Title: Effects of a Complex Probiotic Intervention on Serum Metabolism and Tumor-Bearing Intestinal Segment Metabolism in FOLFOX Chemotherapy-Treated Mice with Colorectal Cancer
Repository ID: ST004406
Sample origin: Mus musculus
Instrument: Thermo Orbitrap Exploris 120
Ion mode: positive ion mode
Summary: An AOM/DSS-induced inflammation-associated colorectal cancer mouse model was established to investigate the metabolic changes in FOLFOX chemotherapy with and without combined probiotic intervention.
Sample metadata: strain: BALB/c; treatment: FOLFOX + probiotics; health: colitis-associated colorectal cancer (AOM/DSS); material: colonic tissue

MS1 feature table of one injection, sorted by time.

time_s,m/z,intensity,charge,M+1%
258,320.109,2.7e5,-,-
259,535.279,5.9e5,3,76
259,784.457,4.0e5,2,75
259,74.060,3.5e5,-,-
259,404.213,3.4e5,-,-
259,392.214,3.1e5,-,-
259,365.204,3.0e5,-,-
260,574.809,1.3e6,2,61
260,204.134,1.2e6,1,9
260,332.193,1.1e6,1,11
260,219.005,9.5e5,-,-
260,636.284,9.1e5,-,-
260,313.029,7.6e5,-,-
260,997.009,7.5e5,2,97
260,264.144,7.1e5,2,27
260,701.322,5.0e5,-,-
260,273.037,4.9e5,-,-
260,382.214,4.2e5,2,49
260,346.183,3.4e5,-,-
260,248.078,2.7e5,-,-
260,318.177,2.6e5,-,-
260,785.890,6.3e5,2,92
260,539.290,5.3e5,2,59
260,874.439,5.0e5,3,123
260,405.174,4.6e5,-,-
260,783.413,4.6e5,2,77
260,656.583,3.4e5,-,-
260,774.899,3.4e5,2,77
260,656.332,3.2e5,-,-
260,447.233,2.9e5,-,-
260,430.228,2.9e5,-,-
261,364.065,1.4e6,1,11
261,72.081,6.3e5,-,-
261,362.203,6.3e5,-,-
261,313.112,6.0e5,-,-
261,305.001,5.1e5,-,-
261,473.272,5.1e5,-,-
261,388.219,4.6e5,-,-
261,386.047,2.9e5,-,-
261,461.248,2.7e5,-,-
262,261.156,7.8e5,-,-
262,370.074,7.0e5,1,12
262,694.868,4.8e5,-,-
262,419.189,3.7e5,-,-
262,147.113,3.4e5,-,-
262,571.351,2.7e5,2,65
262,262.176,1.4e6,-,-
262,756.869,1.1e6,2,78
262,433.204,9.4e5,-,-
262,745.879,6.4e5,2,80
262,754.392,4.9e5,2,69
262,612.128,2.8e5,-,-
263,284.663,8.2e5,2,23
263,530.764,7.7e5,2,49
263,376.194,7.2e5,1,14
263,465.051,5.4e5,-,-
263,483.015,3.0e5,-,-
263,568.321,2.9e5,-,-
263,727.027,2.6e5,3,123
264,223.082,1.9e6,-,-
264,399.145,1.6e6,1,22
264,449.077,1.5e6,1,14
264,771.875,1.4e6,2,79
264,769.397,1.1e6,2,79
264,690.597,1.0e6,2,46
264,276.155,1.0e6,-,-
264,457.252,8.2e5,1,25
264,690.347,7.7e5,2,126
264,760.884,7.5e5,2,103
264,488.258,7.1e5,-,-
264,390.198,3.5e5,-,-
264,320.975,3.9e5,-,-
264,205.118,3.7e5,-,-
264,845.400,3.1e5,-,-
264,351.662,3.0e5,-,-
264,149.128,2.8e5,-,-
265,283.019,3.0e6,1,6
265,261.037,1.5e6,-,-
265,243.026,1.3e6,-,-
265,278.063,1.1e6,-,-
265,541.298,1.0e6,1,31
265,225.016,9.9e5,-,-
265,521.067,9.4e5,-,-
265,170.058,7.1e5,-,-
265,298.993,6.9e5,-,-
265,543.049,5.8e5,-,-
265,207.005,4.5e5,-,-
265,127.039,4.3e5,-,-
265,402.979,3.6e5,-,-
265,588.788,3.4e5,2,95
266,419.225,7.7e5,1,19
266,489.231,6.7e5,2,56
266,718.378,6.0e5,3,109
266,664.172,5.1e5,1,24
266,329.716,4.5e5,-,-
266,389.214,3.7e5,-,-
266,286.158,3.3e5,-,-
267,235.071,1.3e6,1,12
267,814.413,6.2e5,2,84
267,424.038,4.4e5,-,-
268,402.056,1.3e6,1,8
268,293.098,1.3e6,-,-
268,584.133,8.0e5,-,-
268,314.668,5.4e5,2,37
268,291.659,3.5e5,-,-
269,235.092,8.7e5,-,-
269,244.165,5.4e5,1,10
269,276.168,4.6e5,2,26
269,233.149,2.4e6,1,10
269,517.742,4.8e5,2,49
269,426.246,4.2e5,1,19
269,543.075,3.8e5,-,-
269,652.806,3.8e5,-,-
270,338.076,2.0e6,1,9
270,389.132,1.3e6,1,14
270,417.733,3.9e5,2,35
270,301.187,3.7e5,1,19
271,302.164,2.2e6,2,30
271,424.065,1.6e6,1,8
271,305.027,1.4e6,1,6
271,498.254,8.5e5,2,40
271,565.603,6.8e5,-,-
271,220.003,6.3e5,-,-
271,488.258,5.9e5,1,18
271,406.146,5.3e5,-,-
271,446.047,4.2e5,-,-
271,375.098,3.7e5,-,-
271,565.084,3.5e5,-,-
271,373.232,3.3e5,-,-
271,387.089,3.0e5,-,-
271,439.236,2.8e5,2,50
271,164.008,1.4e6,-,-
271,304.161,1.1e6,1,11
271,179.982,3.8e5,-,-
271,299.970,2.8e5,-,-
272,605.310,2.5e6,2,64
272,350.067,6.2e5,-,-
272,410.724,3.9e5,2,56
273,290.100,2.3e6,1,9
273,478.920,1.4e6,3,68
273,556.138,7.7e5,1,24
273,570.939,4.0e5,3,71
273,389.105,2.6e5,-,-
273,464.081,3.0e6,1,16
273,307.083,6.3e5,-,-
273,273.161,4.2e5,-,-
273,669.079,4.0e5,-,-
273,262.153,3.8e5,-,-
273,465.785,3.6e5,2,49
273,605.101,3.3e5,-,-
273,530.597,3.3e5,-,-
274,635.141,9.1e5,1,23
274,754.179,8.2e5,-,-
274,763.907,7.1e5,2,85
274,577.351,6.7e5,2,66
274,433.562,5.5e5,3,79
274,670.893,5.2e5,-,-
274,647.365,4.4e5,3,106
274,509.606,4.1e5,-,-
274,827.936,3.4e5,-,-
274,651.115,2.6e5,-,-
275,681.048,2.0e6,3,106
275,695.049,9.1e5,-,-
275,601.335,4.4e5,-,-
275,457.259,1.8e6,2,45
275,416.736,6.2e5,-,-
275,455.240,4.4e5,3,73
275,721.871,4.1e5,-,-
275,252.639,2.6e5,-,-
276,184.056,1.4e6,-,-
276,754.911,1.2e6,-,-
276,184.051,9.0e5,-,-
276,347.074,8.5e5,-,-
276,1079.471,7.2e5,3,204
276,663.885,7.2e5,-,-
276,998.512,6.1e5,-,-
276,98.985,5.8e5,-,-
276,634.361,5.5e5,-,-
276,273.174,4.6e5,-,-
276,288.149,4.3e5,-,-
276,315.700,4.0e5,-,-
276,796.227,3.3e5,-,-
277,185.071,3.1e6,-,-
277,929.488,2.8e6,2,83
277,754.660,1.3e6,-,-
277,524.957,1.3e6,3,77
277,325.092,1.0e6,-,-
277,125.000,9.9e5,-,-
277,86.096,8.2e5,-,-
277,754.409,8.0e5,-,-
277,1046.032,7.5e5,-,-
277,637.645,7.2e5,-,-
277,394.087,1.2e6,-,-
277,348.680,6.1e5,-,-
277,465.025,2.6e5,-,-
278,720.865,1.3e6,-,-
278,204.147,8.8e5,-,-
278,440.243,5.0e5,2,74
278,876.948,4.4e5,-,-
278,585.073,3.4e5,-,-
